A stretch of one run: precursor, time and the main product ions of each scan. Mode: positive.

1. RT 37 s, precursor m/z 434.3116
FAINT, ≤ 5 %:
121.0898; 137.0871; 282.1383; 283.1379; 399.1960
MODERATE, 5–25 %:
59.0632; 120.0884; 135.0787; 136.0819; 374.2445
INTENSE, > 25 %:
119.0851; 417.2175; 434.3122

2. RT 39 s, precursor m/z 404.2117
FAINT, ≤ 5 %:
121.0650; 231.0762
MODERATE, 5–25 %:
105.0704; 175.0149; 275.0686; 404.2163
INTENSE, > 25 %:
331.1304; 387.1916

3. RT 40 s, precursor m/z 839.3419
MODERATE, 5–25 %:
425.1432; 463.3609; 464.3634; 839.3480
INTENSE, > 25 %:
453.1655

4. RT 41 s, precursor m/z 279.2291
FAINT, ≤ 5 %:
95.0859; 121.0312
MODERATE, 5–25 %:
173.0522; 205.0886; 219.0538; 219.0896; 279.2280
INTENSE, > 25 %:
98.9761; 149.0224; 158.9964; 159.0319; 201.0448

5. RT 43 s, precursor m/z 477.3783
FAINT, ≤ 5 %:
88.1121; 376.2484; 393.0824; 417.1115; 459.3439; 460.2631; 475.8586
MODERATE, 5–25 %:
102.1287
INTENSE, > 25 %:
477.3783

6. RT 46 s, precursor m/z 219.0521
FAINT, ≤ 5 %:
54.9878; 71.9508; 99.0037; 99.9787; 133.1070
MODERATE, 5–25 %:
158.9959; 203.1417
INTENSE, > 25 %:
98.9753; 159.0322

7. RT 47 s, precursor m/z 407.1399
FAINT, ≤ 5 %:
264.1667; 286.9554; 309.1806; 334.1408; 334.1588
MODERATE, 5–25 %:
249.1816; 286.9740; 286.9982; 324.9540; 334.8946; 347.0146; 347.0379; 348.2289; 389.3381; 390.2835; 392.2720
INTENSE, > 25 %:
390.1956; 407.1387

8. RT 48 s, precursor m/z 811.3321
FAINT, ≤ 5 %:
425.2186; 751.0937; 751.2059
INTENSE, > 25 %:
425.1452

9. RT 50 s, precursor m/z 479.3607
FAINT, ≤ 5 %:
89.1238; 256.9586; 359.0026; 381.1099; 401.2065; 419.1430; 419.2308; 461.2022; 461.3304; 461.3728; 462.1857
MODERATE, 5–25 %:
88.1130; 358.9592; 392.2468; 419.2059; 462.2234; 462.3329
INTENSE, > 25 %:
479.3560

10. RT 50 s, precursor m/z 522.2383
FAINT, ≤ 5 %:
260.9925; 505.2031; 505.2212
MODERATE, 5–25 %:
337.0257; 522.2385
INTENSE, > 25 %:
393.0830; 449.1463

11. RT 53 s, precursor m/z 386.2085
FAINT, ≤ 5 %:
88.1140; 333.2832; 351.2729; 351.2934; 369.1194; 369.2872
MODERATE, 5–25 %:
83.0510; 227.0501; 257.0529
INTENSE, > 25 %:
313.1194; 369.1804; 386.2085

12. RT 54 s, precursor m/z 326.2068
FAINT, ≤ 5 %:
83.0662; 102.1291
MODERATE, 5–25 %:
67.0592; 84.0836; 88.1106; 117.0895; 137.0870; 163.0775; 183.1459; 221.1166; 224.1082; 266.1470; 291.1363; 291.1893; 291.2182
INTENSE, > 25 %:
59.0538; 309.1896; 309.2278

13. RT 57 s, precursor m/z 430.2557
FAINT, ≤ 5 %:
102.1405; 207.1701; 395.3340; 413.2936
INTENSE, > 25 %:
88.1133; 430.2615

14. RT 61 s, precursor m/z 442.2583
MODERATE, 5–25 %:
59.0533; 117.0923; 175.1355; 217.9256; 259.9718; 321.9900; 322.2360; 388.3262; 389.3069; 405.9425; 406.3344; 407.2625; 407.3232; 424.3357; 425.2301
INTENSE, > 25 %:
100.1132; 425.3124; 442.2564

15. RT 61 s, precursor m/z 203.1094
MODERATE, 5–25 %:
60.0486; 83.9995; 101.0203; 101.9486; 102.1083; 102.9658; 142.9919; 143.0183; 161.0308; 161.0822; 161.0932; 162.0016
INTENSE, > 25 %:
82.9993; 101.0094; 102.0911; 143.0555; 203.1085

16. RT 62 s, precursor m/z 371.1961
FAINT, ≤ 5 %:
71.0855; 231.0727; 251.1752; 259.1859
MODERATE, 5–25 %:
73.0446; 111.0434; 129.0536; 175.0139; 241.1829; 259.0837; 310.8863; 311.1899; 315.1707; 353.2518; 355.0707
INTENSE, > 25 %:
59.0625; 268.2629; 315.1328

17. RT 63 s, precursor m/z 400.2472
FAINT, ≤ 5 %:
339.9698; 383.2762
MODERATE, 5–25 %:
88.0741; 322.2132
INTENSE, > 25 %:
88.1133; 400.2483

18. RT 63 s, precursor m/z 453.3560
FAINT, ≤ 5 %:
399.3271
MODERATE, 5–25 %:
333.1533; 335.2537; 375.3228; 400.3304; 417.3276
INTENSE, > 25 %:
393.1895; 417.3532; 435.3463; 453.3600

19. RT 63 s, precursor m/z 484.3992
FAINT, ≤ 5 %:
175.1396; 281.2556; 307.2394; 389.3479; 424.1692
MODERATE, 5–25 %:
261.2533; 279.2276; 333.2714; 389.3326; 395.3300; 421.3612; 424.1223; 467.2931
INTENSE, > 25 %:
403.3546; 413.3365; 431.3489; 449.3650; 467.3755

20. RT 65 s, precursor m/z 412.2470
FAINT, ≤ 5 %:
84.0557; 88.1149; 203.1230; 278.0902; 310.1640; 311.1385; 311.1754; 323.2653
MODERATE, 5–25 %:
83.0863; 175.1306; 261.2212; 352.0411; 395.2588
INTENSE, > 25 %:
100.1126; 359.2930; 377.3074; 395.3083; 412.2495

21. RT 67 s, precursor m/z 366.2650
FAINT, ≤ 5 %:
279.0860; 282.1770; 331.2617; 349.2664; 349.2971
MODERATE, 5–25 %:
265.1486
INTENSE, > 25 %:
88.1126; 366.2629

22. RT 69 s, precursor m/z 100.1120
FAINT, ≤ 5 %:
59.0548
MODERATE, 5–25 %:
53.0446; 58.0667; 58.0724
INTENSE, > 25 %:
55.0569; 83.0866; 100.1137

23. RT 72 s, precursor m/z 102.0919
MODERATE, 5–25 %:
60.0845
INTENSE, > 25 %:
60.0476; 102.0930

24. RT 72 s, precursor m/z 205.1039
FAINT, ≤ 5 %:
85.0126; 145.0521
MODERATE, 5–25 %:
84.9940; 85.0016; 91.0586; 103.0036; 118.0894; 128.9547; 149.0365; 161.0914
INTENSE, > 25 %:
149.0208

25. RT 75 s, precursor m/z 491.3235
FAINT, ≤ 5 %:
104.1061; 124.9932; 166.0614; 341.2415; 349.2407; 359.2476; 375.3361; 377.2562; 391.2994; 408.2366; 430.3181; 431.2534; 431.3330; 474.3595; 489.8030
MODERATE, 5–25 %:
184.0722; 473.3568
INTENSE, > 25 %:
491.3199

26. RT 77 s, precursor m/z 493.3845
MODERATE, 5–25 %:
119.0821; 157.1016; 184.0698; 299.2527; 363.2374; 364.2010; 391.3531; 405.3677; 415.3570; 419.2444; 420.2344; 475.3675; 476.2994
INTENSE, > 25 %:
433.3665; 439.3558; 457.3678; 475.3813; 493.3907

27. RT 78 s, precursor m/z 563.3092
FAINT, ≤ 5 %:
173.1501; 184.0710; 355.0046; 479.1787; 519.3770
MODERATE, 5–25 %:
104.1067; 502.3289; 502.3689; 503.2934; 506.2930; 533.7702; 542.3250
INTENSE, > 25 %:
563.3068

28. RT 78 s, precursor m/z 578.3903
FAINT, ≤ 5 %:
502.3232
MODERATE, 5–25 %:
184.0728; 578.3905
INTENSE, > 25 %:
520.3365

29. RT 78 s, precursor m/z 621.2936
MODERATE, 5–25 %:
520.3472; 542.3283; 591.3060
INTENSE, > 25 %:
104.1064; 184.0721; 520.3253; 520.3607; 541.4593; 559.2787; 559.2914; 561.2811; 561.3112

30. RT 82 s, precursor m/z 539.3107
FAINT, ≤ 5 %:
240.0969; 337.2714; 379.2832; 391.3538; 467.3868; 485.3953; 499.2171; 502.2591; 504.4116; 522.4230
MODERATE, 5–25 %:
104.1075; 319.1929; 455.1858; 502.3274; 503.4089; 509.7758; 521.4193
INTENSE, > 25 %:
539.3110

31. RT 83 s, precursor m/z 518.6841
FAINT, ≤ 5 %:
184.0706; 257.2512; 456.1830; 500.3762; 501.3703
MODERATE, 5–25 %:
86.0971; 455.1860
INTENSE, > 25 %:
146.9808; 313.2711; 459.2449

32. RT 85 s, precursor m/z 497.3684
FAINT, ≤ 5 %:
124.9990
MODERATE, 5–25 %:
479.3315
INTENSE, > 25 %:
184.0724; 185.0752

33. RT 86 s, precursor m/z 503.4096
FAINT, ≤ 5 %:
270.2302; 288.2427; 292.2336; 320.2903; 360.2176; 501.6855
MODERATE, 5–25 %:
314.2799; 331.2783; 361.2685; 361.2904; 467.3797; 485.2672; 485.2876; 485.3993; 486.3508
INTENSE, > 25 %:
362.2763; 444.2776; 503.4055

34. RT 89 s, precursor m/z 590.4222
FAINT, ≤ 5 %:
89.0609; 133.0903; 247.2094; 359.2015; 426.1932; 519.3195; 530.1811; 530.3248; 560.2872; 572.4349; 573.4145; 573.4678
MODERATE, 5–25 %:
291.2302; 487.2183; 530.3049; 531.2556; 573.3976
INTENSE, > 25 %:
590.4303

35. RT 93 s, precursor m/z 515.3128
FAINT, ≤ 5 %:
162.9435; 184.0737; 240.0981; 260.9278; 313.2754; 316.9528; 419.2408; 431.1805; 475.2024; 476.7751; 478.2537; 478.3051; 485.7752; 485.8051; 513.6682
MODERATE, 5–25 %:
104.1070; 478.3261
INTENSE, > 25 %:
515.3090

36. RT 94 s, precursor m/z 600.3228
FAINT, ≤ 5 %:
313.2722; 583.4311; 583.4679
MODERATE, 5–25 %:
104.1080; 105.1085; 540.2932
INTENSE, > 25 %:
437.2005; 459.2472; 518.3185; 600.3196

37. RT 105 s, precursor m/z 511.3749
FAINT, ≤ 5 %:
124.9995
MODERATE, 5–25 %:
493.3481
INTENSE, > 25 %:
184.0726; 185.0758

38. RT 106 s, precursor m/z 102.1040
MODERATE, 5–25 %:
60.0825
INTENSE, > 25 %:
60.0472

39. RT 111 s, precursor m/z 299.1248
FAINT, ≤ 5 %:
55.0580; 59.0620; 175.1458
MODERATE, 5–25 %:
57.0726; 67.0558; 95.0873; 96.9493; 96.9619; 153.0148; 169.1248; 187.0301; 245.2243; 263.2389
INTENSE, > 25 %:
130.9368; 187.0011; 243.0632; 281.2462; 299.1233

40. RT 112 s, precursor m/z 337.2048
FAINT, ≤ 5 %:
153.0173; 179.0358; 181.0460; 185.0071; 199.0210; 279.0946; 320.3004; 320.3175
MODERATE, 5–25 %:
122.9691; 136.9945; 139.0049; 156.9770; 167.0365; 170.9933; 302.2807; 320.2890; 335.1525
INTENSE, > 25 %:
319.1959

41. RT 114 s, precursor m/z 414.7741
FAINT, ≤ 5 %:
85.0266; 104.1116; 104.1222; 112.9969; 118.9218; 136.9302; 162.9619; 192.9657; 319.1931
MODERATE, 5–25 %:
112.9872; 162.9415; 184.0726; 222.0171; 240.0929; 296.0556; 309.2028; 309.2275
INTENSE, > 25 %:
414.7747

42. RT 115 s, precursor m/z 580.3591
FAINT, ≤ 5 %:
125.0012; 356.2196; 439.3011; 440.2399; 504.3383; 520.2866; 522.3215; 550.3539; 562.4627; 563.4188; 563.4447
MODERATE, 5–25 %:
522.3422; 522.3625
INTENSE, > 25 %:
184.0720; 580.3599

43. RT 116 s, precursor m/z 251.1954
FAINT, ≤ 5 %:
59.0512; 77.0417; 93.0716; 95.0852; 109.1008; 121.1023; 149.1334; 152.0850; 153.0657; 163.1108
MODERATE, 5–25 %:
152.0667; 177.0539; 205.0796; 209.1406; 233.1156; 233.1792
INTENSE, > 25 %:
149.0237

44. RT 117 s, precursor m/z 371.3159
FAINT, ≤ 5 %:
101.0599; 113.1349
MODERATE, 5–25 %:
59.0632; 73.0515; 123.1123; 148.9628; 184.8948; 267.0018; 282.2758
INTENSE, > 25 %:
111.0420; 129.0542; 147.0696

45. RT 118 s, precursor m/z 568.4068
MODERATE, 5–25 %:
184.0720; 492.3441; 568.4060
INTENSE, > 25 %:
510.3538

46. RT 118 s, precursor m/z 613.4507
FAINT, ≤ 5 %:
169.1431; 280.2289; 397.3315; 436.3427; 438.2021; 473.2846; 532.3333; 551.2915; 553.3175; 553.3344; 560.4641; 560.4921; 611.5041; 611.5407
MODERATE, 5–25 %:
104.1068; 578.4875; 596.4932
INTENSE, > 25 %:
613.4510

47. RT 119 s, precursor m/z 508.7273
MODERATE, 5–25 %:
86.1006; 403.3780
INTENSE, > 25 %:
104.1068; 184.0767; 309.2054; 431.3632; 478.8128; 491.4014; 491.4483; 492.3295

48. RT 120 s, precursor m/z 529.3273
FAINT, ≤ 5 %:
86.0969; 162.9477; 240.0997; 309.2177; 327.2862; 327.3006; 433.2048; 445.2059; 470.2739; 489.2375; 490.7860; 492.2768; 493.3512; 500.3013
MODERATE, 5–25 %:
104.1079; 492.3454; 499.7935
INTENSE, > 25 %:
529.3290

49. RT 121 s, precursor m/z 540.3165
MODERATE, 5–25 %:
104.1084; 262.0852; 281.2355; 349.2767; 435.1678; 436.1769; 459.4046; 469.3987; 480.1576; 482.3461; 510.3378; 523.4120; 532.3410
INTENSE, > 25 %:
469.4152; 487.4096; 505.4202; 523.4356; 540.3198

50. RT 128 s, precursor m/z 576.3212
FAINT, ≤ 5 %:
404.3593; 412.1672; 433.1402; 516.3399; 540.4276; 558.4221; 558.4628; 574.4719
INTENSE, > 25 %:
88.1123; 576.3201

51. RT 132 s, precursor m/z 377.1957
FAINT, ≤ 5 %:
317.1711; 321.0246; 336.1873
MODERATE, 5–25 %:
256.9650; 317.1840; 336.2224
INTENSE, > 25 %:
295.1917; 377.1985

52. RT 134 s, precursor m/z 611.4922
FAINT, ≤ 5 %:
277.2325; 279.2422; 403.3650; 404.3596; 540.4522; 569.4559
MODERATE, 5–25 %:
355.2180; 524.3733; 558.4495; 576.4716; 594.4792; 611.4909
INTENSE, > 25 %:
295.1950; 551.4352

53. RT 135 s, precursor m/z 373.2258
MODERATE, 5–25 %:
95.0860; 138.1307; 176.1575; 177.1837; 246.2433; 263.2377; 338.3214; 355.0743; 355.2099; 355.2489; 356.1301; 373.2257
INTENSE, > 25 %:
246.2288; 264.2400; 295.1943; 338.2781; 356.1090; 356.2870

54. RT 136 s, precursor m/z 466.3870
MODERATE, 5–25 %:
131.0905; 221.1741; 301.2628; 319.2562; 329.2822; 333.2759; 385.3481; 389.3360; 395.3363; 406.1934; 413.3569; 431.3289; 449.2792
INTENSE, > 25 %:
403.3547; 413.3381; 431.3518; 449.3648; 466.3816

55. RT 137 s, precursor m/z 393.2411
MODERATE, 5–25 %:
109.1017; 150.0352; 191.1736; 251.1736; 267.1511; 333.2134; 357.2799
INTENSE, > 25 %:
149.0216; 150.0242; 151.0284; 208.0381; 263.2437; 264.1891; 281.1688; 311.1892; 319.1947; 375.2704; 376.2588

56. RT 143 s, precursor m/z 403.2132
FAINT, ≤ 5 %:
149.0256; 235.1520; 343.2314; 362.2329
MODERATE, 5–25 %:
343.1987
INTENSE, > 25 %:
321.2067; 403.2099

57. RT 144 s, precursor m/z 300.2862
MODERATE, 5–25 %:
71.0859; 91.0589; 107.0948; 145.1215; 151.1146; 187.9970; 213.1855; 237.2535; 244.0652; 282.2489; 283.2243
INTENSE, > 25 %:
97.0955; 130.9386; 135.1218; 186.9996; 283.1758; 283.2615; 283.2790

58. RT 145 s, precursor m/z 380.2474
FAINT, ≤ 5 %:
148.9897; 199.0434; 213.0355; 279.1051
MODERATE, 5–25 %:
122.9828; 156.9784; 170.9907; 171.0116; 185.0088; 195.0709; 195.1258; 209.0796; 211.0291; 251.0437; 297.1520; 322.2099
INTENSE, > 25 %:
321.2075; 339.1820

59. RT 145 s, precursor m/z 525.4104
FAINT, ≤ 5 %:
86.0973; 448.2906; 523.7020
MODERATE, 5–25 %:
104.1072; 105.1103; 124.9990; 342.3092
INTENSE, > 25 %:
184.0729; 185.0757; 507.3628

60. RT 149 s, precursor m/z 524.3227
FAINT, ≤ 5 %:
86.0970; 258.1099; 447.2863
MODERATE, 5–25 %:
104.1075; 124.9993; 341.3052; 522.7036
INTENSE, > 25 %:
184.0729; 506.3605

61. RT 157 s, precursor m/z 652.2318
MODERATE, 5–25 %:
186.0726; 225.0263; 428.1815; 532.2685; 592.2045; 635.3167
INTENSE, > 25 %:
184.0741; 184.0886; 185.0861; 579.2310; 592.4313; 635.2789; 637.3041

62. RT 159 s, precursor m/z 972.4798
MODERATE, 5–25 %:
581.2386; 638.3064; 972.4807
INTENSE, > 25 %:
637.3036; 654.3311

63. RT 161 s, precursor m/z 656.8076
FAINT, ≤ 5 %:
582.2526
MODERATE, 5–25 %:
525.1733; 527.1824; 583.2549; 584.2533; 638.3080; 654.3349; 656.8110
INTENSE, > 25 %:
581.2427; 637.3033; 639.3124; 640.3116

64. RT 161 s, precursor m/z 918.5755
FAINT, ≤ 5 %:
282.2817; 525.1766
INTENSE, > 25 %:
581.2429; 637.3020; 918.5732

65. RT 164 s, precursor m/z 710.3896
FAINT, ≤ 5 %:
295.1910; 295.2124; 429.2696; 440.1844; 525.1652; 525.2039; 581.2235; 650.2857; 650.4291; 672.4268; 674.3735
MODERATE, 5–25 %:
74.0986; 184.0727; 581.2439; 637.3040; 637.3343; 651.3644
INTENSE, > 25 %:
710.3881

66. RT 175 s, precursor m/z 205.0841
MODERATE, 5–25 %:
84.9960
INTENSE, > 25 %:
128.9582; 135.1053; 145.0151; 145.0539

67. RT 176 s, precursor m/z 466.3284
FAINT, ≤ 5 %:
191.1868; 294.3390; 341.3322; 403.3586; 431.0799; 431.3412; 448.4029; 449.2880; 449.3448; 449.3717
MODERATE, 5–25 %:
294.3130; 312.3196; 392.2931; 413.3533; 431.3573; 448.3042; 448.3329
INTENSE, > 25 %:
466.3237

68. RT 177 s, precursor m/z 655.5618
FAINT, ≤ 5 %:
375.1860; 581.2613; 595.4295; 595.4543; 653.3268
MODERATE, 5–25 %:
59.0635; 525.1810
INTENSE, > 25 %:
582.2411; 638.3100; 655.5644

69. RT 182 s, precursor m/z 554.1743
FAINT, ≤ 5 %:
519.1329
MODERATE, 5–25 %:
207.0303; 266.9984; 281.0482; 297.0857; 537.1471
INTENSE, > 25 %:
223.0622; 355.0689; 371.1008; 554.1739

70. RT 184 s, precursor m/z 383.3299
FAINT, ≤ 5 %:
341.2385
INTENSE, > 25 %:
323.2249; 383.3291

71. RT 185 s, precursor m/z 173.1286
MODERATE, 5–25 %:
69.9627; 89.0342; 131.0990; 141.9498
INTENSE, > 25 %:
113.9529; 131.0828; 154.9727; 173.1313

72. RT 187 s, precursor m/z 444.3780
FAINT, ≤ 5 %:
185.1163; 342.2377; 381.3719; 427.3055
MODERATE, 5–25 %:
309.2106; 310.2136; 384.2452
INTENSE, > 25 %:
323.2226; 324.2274

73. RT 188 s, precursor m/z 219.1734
FAINT, ≤ 5 %:
105.0682; 113.0605
MODERATE, 5–25 %:
54.9893; 116.9799; 119.0849; 157.0994; 158.9970; 159.0303; 159.0445; 159.0853; 161.1335; 173.0895
INTENSE, > 25 %:
98.9763; 203.1410; 219.1719

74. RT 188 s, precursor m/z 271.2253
MODERATE, 5–25 %:
69.0725; 113.0605; 116.0737; 170.0914
INTENSE, > 25 %:
95.0830; 170.0804; 193.0982; 198.0992; 211.0717; 253.1272; 253.2131; 254.1376

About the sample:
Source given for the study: Homo sapiens
Project: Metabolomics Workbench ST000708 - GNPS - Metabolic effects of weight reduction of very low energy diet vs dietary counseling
